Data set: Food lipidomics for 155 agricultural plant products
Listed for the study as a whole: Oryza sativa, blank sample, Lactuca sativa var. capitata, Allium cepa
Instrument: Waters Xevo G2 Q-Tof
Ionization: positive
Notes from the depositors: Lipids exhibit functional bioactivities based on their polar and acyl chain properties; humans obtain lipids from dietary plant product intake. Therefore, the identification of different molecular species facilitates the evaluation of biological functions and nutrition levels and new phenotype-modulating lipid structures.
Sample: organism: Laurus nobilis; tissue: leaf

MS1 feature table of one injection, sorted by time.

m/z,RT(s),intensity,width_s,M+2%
468.3502,129,5.3e2,4,-
487.3498,129,4.0e2,5,-
235.1626,129,9.7e2,3,-
221.1939,129,6.1e2,3,-
620.4339,129,4.7e2,5,-
629.2587,130,2.2e3,3,-
618.4238,130,1.8e3,7,-
427.2738,130,1.1e3,4,-
200.1500,130,5.8e2,8,-
421.3154,130,4.0e2,3,-
312.3612,130,3.8e2,3,-
762.4480,130,1.5e3,5,-
231.1391,130,9.2e2,4,-
171.1487,130,7.7e2,7,-
190.9607,130,5.3e2,4,-
593.2717,130,4.8e2,4,-
762.4587,131,1.8e3,5,-
449.3041,131,1.5e3,5,-
588.3614,131,1.4e3,3,-
184.0728,131,1.1e3,6,-
1131.7434,131,5.9e2,3,-
624.4168,131,5.1e2,3,-
451.3190,131,2.7e3,5,-
628.2465,131,7.6e2,7,-
204.1804,131,6.9e2,7,-
205.1550,131,4.5e2,4,-
458.3232,132,7.5e2,3,-
368.2653,132,7.3e2,4,-
323.2736,132,3.9e2,3,-
450.3105,133,4.8e2,7,-
615.2411,133,4.7e2,3,-
249.1478,133,1.1e3,5,-
263.2356,133,9.1e2,7,-
454.3376,133,8.7e2,3,-
436.3325,133,7.7e2,4,-
469.3414,133,4.9e2,16,-
439.3214,133,4.6e2,3,-
433.3168,133,4.4e2,3,-
355.2877,134,7.5e2,7,-
466.3014,134,7.0e2,3,-
135.1171,134,6.2e2,6,-
190.9547,134,4.5e2,5,-
337.2704,134,8.5e2,7,-
599.3985,134,8.0e2,2,-
353.2416,134,6.2e2,7,-
251.1668,135,5.7e2,5,-
187.1427,135,4.3e2,8,-
527.3804,135,3.7e2,5,-
470.3546,135,4.9e2,4,-
329.2479,137,1.9e3,4,-
259.1904,137,1.6e3,4,-
599.4084,137,8.6e2,7,-
617.4107,137,7.0e2,7,-
213.1096,137,6.3e2,5,-
149.0230,137,5.3e2,6,-
507.3056,137,4.8e2,3,-
169.1322,137,4.4e2,5,-
201.1634,138,2.5e3,9,-
255.1940,138,1.8e3,5,-
547.4047,138,1.6e3,5,-
161.1313,138,1.6e3,5,-
163.1473,138,1.4e3,6,-
347.2574,138,9.9e2,4,-
205.1954,138,9.0e2,7,-
516.3638,138,7.4e2,3,-
389.2636,138,5.9e2,6,-
327.1560,138,5.0e2,7,-
279.2323,138,3.9e2,4,-
221.1903,139,5.7e2,6,-
467.3209,140,5.9e2,6,-
190.9598,140,5.7e2,6,-
353.2851,141,4.5e2,3,-
147.9280,141,1.3e3,8,-
646.4603,141,5.3e2,6,-
417.3066,141,4.7e2,3,-
512.4028,141,1.2e3,4,-
484.3775,141,1.1e3,5,27
616.4102,141,8.9e2,3,-
389.3211,141,7.3e2,6,-
425.3604,141,3.7e2,4,-
618.4207,142,1.6e3,6,-
618.4060,142,8.6e2,6,-
188.9573,142,7.4e2,27,-
498.3857,142,7.3e2,8,-
433.3104,142,5.7e2,8,-
391.3371,142,4.9e2,6,-
365.3055,142,5.3e2,2,-
109.0995,142,4.1e2,3,-
449.3045,143,8.6e2,10,-
159.1160,143,7.2e2,18,-
170.1293,143,6.6e2,26,-
475.3203,143,6.6e2,5,-
383.3122,143,6.5e2,4,-
453.3327,143,2.2e3,15,-
467.3083,143,2.0e3,4,-
1143.3326,143,1.9e3,3,-
170.1269,143,8.0e2,4,-
586.4264,143,6.9e2,5,-
544.3926,143,5.6e2,5,-
447.3468,143,4.8e2,3,-
329.2441,144,1.6e3,5,-
518.3418,144,1.5e3,5,-
375.2531,144,4.4e2,6,-
187.1485,144,8.2e2,3,-
189.1607,144,7.5e2,4,-
493.3297,144,3.7e2,4,-
221.1889,145,4.7e2,4,-
237.1855,145,1.6e3,5,-
147.9312,145,8.4e2,13,-
437.3293,145,8.3e2,8,-
277.2532,145,7.5e2,3,-
181.1208,145,6.5e2,5,-
619.4311,145,4.1e2,5,-
303.2660,146,2.3e3,3,-
427.3490,146,5.7e2,2,-
379.3627,146,5.1e2,3,-
161.1362,146,4.3e2,4,-
488.3784,146,4.0e2,4,-
119.0811,147,5.0e2,3,-
325.2828,147,4.3e2,5,-
1055.8188,147,4.1e2,2,-
502.3515,147,2.1e3,5,-
469.3313,147,9.3e2,3,-
173.1346,147,4.5e2,6,-
516.3650,147,3.8e2,8,-
433.3054,148,1.0e3,4,-
271.2731,148,4.7e2,5,-
299.1939,148,4.7e2,3,-
267.1545,148,4.4e2,3,-
231.1389,148,9.1e2,5,-
163.1510,148,5.8e2,5,-
400.3222,148,5.1e2,3,-
341.3049,148,5.0e2,3,-
282.2804,149,6.8e2,4,-
301.2171,150,6.0e2,7,-
486.3551,152,7.8e2,13,-
582.4036,152,6.3e2,8,-
470.3477,152,4.4e2,6,-
1138.9990,153,2.6e3,7,-
200.1510,153,8.6e2,7,-
181.1226,154,2.2e3,9,-
604.4418,154,9.6e2,9,-
157.0993,154,8.1e2,8,-
529.3972,154,7.5e2,9,-
511.3813,154,4.4e2,7,-
617.4177,154,1.2e3,15,-
167.1062,154,6.1e2,6,-
234.1566,154,4.2e2,13,-
381.3334,155,1.0e3,5,-
319.2616,155,1.0e3,8,-
221.1905,155,6.6e2,13,-
253.1811,155,5.4e2,6,-
600.3163,155,4.8e2,10,-
567.4145,157,1.6e3,7,-
341.2845,157,5.4e2,10,-
1077.5737,157,5.2e2,5,-
1077.8905,157,5.1e2,10,-
428.3591,158,8.6e2,6,-
1077.2235,158,5.4e2,6,-
449.3063,158,5.2e2,6,-
139.0757,158,4.8e2,7,-
147.9348,159,5.9e2,6,-
425.3569,159,4.7e2,8,-
188.9589,159,8.2e2,17,-
391.2609,160,2.6e3,4,-
313.2170,160,1.9e3,8,-
456.3448,160,1.1e3,7,-
245.1546,160,1.1e3,8,-
738.5391,160,1.0e3,11,-
760.5264,160,7.3e2,6,-
187.1481,160,6.9e2,17,-
299.1987,160,6.3e2,8,-
475.1713,160,4.8e2,6,-
325.2860,161,2.0e3,6,-
301.2147,161,1.2e3,5,-
1071.8768,161,1.0e3,4,-
1072.2151,161,9.5e2,4,-
159.1177,161,9.5e2,10,-
492.3572,161,7.9e2,6,-
121.1028,161,7.3e2,7,-
235.1684,161,7.0e2,13,-
259.1689,161,6.1e2,8,-
189.1648,161,6.1e2,9,-
218.1629,161,5.8e2,19,-
383.3505,161,5.7e2,5,-
367.2539,161,5.5e2,10,-
395.3538,161,5.3e2,8,-
111.0919,161,4.1e2,18,-
133.1045,161,4.1e2,6,-
204.1823,161,3.8e2,12,-
986.6036,163,2.6e3,6,-
604.4233,163,2.0e3,8,-
491.3508,163,1.4e3,3,-
509.3671,163,1.2e3,5,-
221.1544,163,1.0e3,7,-
429.3397,163,5.0e2,10,-
469.3336,163,4.5e2,11,-
135.1179,163,4.3e2,5,-
215.1432,163,3.9e2,5,-
218.1585,164,4.5e2,7,-
617.4282,165,8.0e2,10,-
328.3198,165,5.1e2,9,-
467.3150,166,5.3e2,3,-
468.3349,166,3.8e2,7,-
585.4305,167,8.6e2,4,-
433.3168,167,8.5e2,5,-
717.4730,167,8.5e2,4,-
375.2652,167,5.0e2,6,-
735.5006,167,1.3e3,4,-
339.3255,167,1.3e3,3,-
409.3698,167,5.2e2,6,-
616.4050,167,4.7e2,7,-
734.5028,168,1.4e3,3,-
170.1285,168,1.2e3,5,-
147.9310,169,1.1e3,17,-
433.3018,169,6.1e2,4,-
395.3468,170,1.4e3,8,-
188.9630,170,1.3e3,5,-
201.1668,170,1.1e3,5,-
437.3446,170,5.6e2,8,-
129.1016,170,3.9e2,7,-
211.1709,171,8.2e2,4,-
171.1501,171,7.2e2,22,-
1072.2242,171,4.3e2,7,-
114.0892,171,4.0e2,6,-
567.4186,172,8.6e2,3,-
221.1895,172,4.8e2,13,-
520.3444,172,4.6e2,9,-
161.1312,172,4.2e2,6,-
175.1463,172,6.1e2,5,-
568.4143,172,4.6e2,8,-
491.3625,172,3.9e2,6,-
200.1550,173,6.9e2,8,-
849.5862,173,6.0e2,5,-
512.4104,173,5.5e2,2,-
237.1784,173,4.7e2,6,-
427.3722,174,1.1e3,4,-
181.1218,174,6.1e2,3,-
424.3796,174,5.1e2,3,-
409.3837,174,4.8e2,3,-
806.5276,174,2.4e3,4,-
233.1548,174,8.4e2,5,-
379.3572,174,7.0e2,5,-
451.3191,174,6.1e2,3,-
397.3695,174,4.8e2,5,-
434.2992,174,4.7e2,4,-
469.3687,174,3.8e2,4,-
190.9592,175,8.8e2,4,-
188.9585,175,7.3e2,6,-
149.0216,175,6.1e2,12,-
199.1699,175,5.5e2,5,-
235.1634,176,8.4e2,5,-
187.1465,176,7.2e2,3,-
568.4233,176,4.3e2,8,-
310.3092,176,1.6e3,4,-
1066.9028,176,9.1e2,4,-
354.3378,176,4.3e2,4,-
433.7907,176,4.2e2,8,-
773.5139,177,8.9e2,3,-
567.4030,177,8.0e2,7,-
327.1575,177,4.8e2,5,-
829.5002,177,2.5e3,5,-
611.4745,177,6.0e2,3,-
341.2851,177,5.4e2,4,-
207.1626,177,4.3e2,5,-
234.1591,177,3.9e2,5,-
812.5127,178,5.7e2,2,-
813.5311,178,4.4e2,5,-
161.1369,178,4.0e2,5,-
449.3509,178,2.1e3,4,-
399.3816,178,9.3e2,3,-
170.1270,178,8.3e2,17,-
453.3341,178,6.8e2,5,-
437.3507,178,5.8e2,4,-
447.3795,179,1.9e3,3,-
149.9337,179,8.7e2,5,-
439.3695,179,5.7e2,6,-
734.5062,179,3.8e2,6,-
427.3737,179,1.3e3,4,-
171.1499,179,7.8e2,14,-
434.3054,179,4.7e2,3,-
199.1459,180,1.5e3,3,-
379.3654,180,6.0e2,2,-
467.3694,180,4.4e2,6,-
439.3794,180,4.1e2,6,-
409.3597,181,1.5e3,7,-
190.9540,181,6.0e2,5,-
998.6152,181,4.0e2,4,-
599.4152,182,1.2e3,10,-
233.1536,184,1.8e3,16,-
434.7971,184,8.5e2,7,-
450.3599,184,7.8e2,5,-
848.5714,184,4.8e2,9,-
159.1184,184,4.5e2,13,-
221.1924,184,3.9e2,6,-
850.5904,185,2.5e3,8,-
325.3115,185,7.4e2,5,-
419.3490,185,6.2e2,5,-
221.1809,185,5.8e2,9,-
209.0799,186,2.4e3,6,-
437.3546,186,1.1e3,6,-
393.3724,186,9.0e2,7,-
261.1496,186,8.1e2,7,-
421.3648,186,7.0e2,7,-
433.3111,186,6.5e2,13,-
351.3200,186,5.0e2,12,-
422.3255,186,4.6e2,10,-
433.7949,186,4.4e2,10,-
207.1618,186,3.8e2,12,-
478.3602,186,3.8e2,11,-
353.3392,188,2.5e3,7,-
583.4875,188,1.4e3,7,-
427.4016,188,8.3e2,9,-
191.0694,188,7.4e2,7,-
215.1441,188,5.0e2,16,-
436.3363,190,2.1e3,10,-
493.3662,190,1.7e3,6,-
354.3380,190,6.6e2,9,-
187.1475,191,8.0e2,17,-
451.3125,191,7.8e2,11,-
566.3878,191,6.9e2,9,-
494.3777,191,6.3e2,6,-
480.3848,191,4.8e2,7,-
189.1625,192,7.3e2,10,-
169.1335,192,6.3e2,41,-
143.0884,192,5.2e2,6,-
430.8001,193,1.5e3,6,-
509.3658,193,9.1e2,6,-
431.2936,193,8.6e2,4,-
421.4036,193,8.0e2,3,-
188.9563,193,7.7e2,15,-
424.3837,193,7.1e2,5,-
463.3748,193,6.0e2,11,-
439.4171,193,5.5e2,3,-
157.1008,193,5.5e2,16,-
450.3400,193,4.2e2,5,-
848.5887,193,4.0e2,8,-
826.5938,194,2.4e3,10,-
351.3611,194,1.9e3,4,-
422.8026,194,1.1e3,8,-
410.2755,194,4.6e2,4,-
339.2715,195,1.1e3,4,-
449.3579,195,9.1e2,9,-
661.5356,195,7.3e2,3,-
429.3707,195,1.3e3,3,-
159.1125,195,5.5e2,7,-
437.4011,195,4.5e2,4,-
504.3570,195,4.3e2,2,-
580.4535,196,2.6e3,3,-
435.3749,196,1.0e3,6,-
409.3679,196,6.1e2,13,-
430.3793,196,5.3e2,6,-
496.4122,196,5.2e2,15,-
171.1455,197,8.4e2,20,-
808.5246,197,7.1e2,10,-
828.5691,197,5.8e2,7,-
400.3794,197,5.4e2,10,-
442.4218,198,2.0e3,13,-
456.4354,198,1.5e3,9,-
495.3846,198,9.9e2,14,-
429.4147,198,9.2e2,10,-
738.5246,198,6.4e2,12,-
425.3980,198,5.8e2,10,-
111.1153,198,5.4e2,10,-
301.2131,198,3.7e2,9,-
365.3443,200,1.1e3,12,-
111.0893,200,5.0e2,11,-
391.3361,200,3.9e2,12,-
170.1293,204,7.9e2,24,-
279.1575,204,6.0e2,16,-
826.6074,206,8.4e2,13,-
190.9576,206,6.8e2,35,-
454.3681,206,5.4e2,12,-
467.4028,206,3.9e2,12,-
219.1738,208,2.0e3,16,-
201.1652,208,1.7e3,9,-
193.1594,208,1.5e3,5,-
145.1001,208,9.3e2,14,-
601.4151,208,9.1e2,10,-
449.3989,208,6.0e2,12,-
161.1336,208,5.9e2,31,-
456.4071,208,5.6e2,13,-
219.1782,209,1.4e3,16,-
187.1504,209,6.8e2,24,-
826.5759,209,5.7e2,16,-
123.1188,209,4.4e2,12,-
850.5714,211,1.6e3,24,-
481.4562,216,1.3e3,9,-
463.4505,216,1.3e3,16,-
756.5554,216,4.7e2,25,-
791.5402,218,1.7e3,9,-
428.3983,218,3.8e2,17,-
968.6250,220,1.9e3,13,-
803.5457,222,2.6e3,15,-
567.4141,222,2.4e3,8,-
430.3210,224,7.0e2,11,-
597.4806,226,2.6e3,15,-
806.5723,229,2.2e3,19,-
864.5610,229,1.8e3,7,-
863.5969,229,1.4e3,9,-
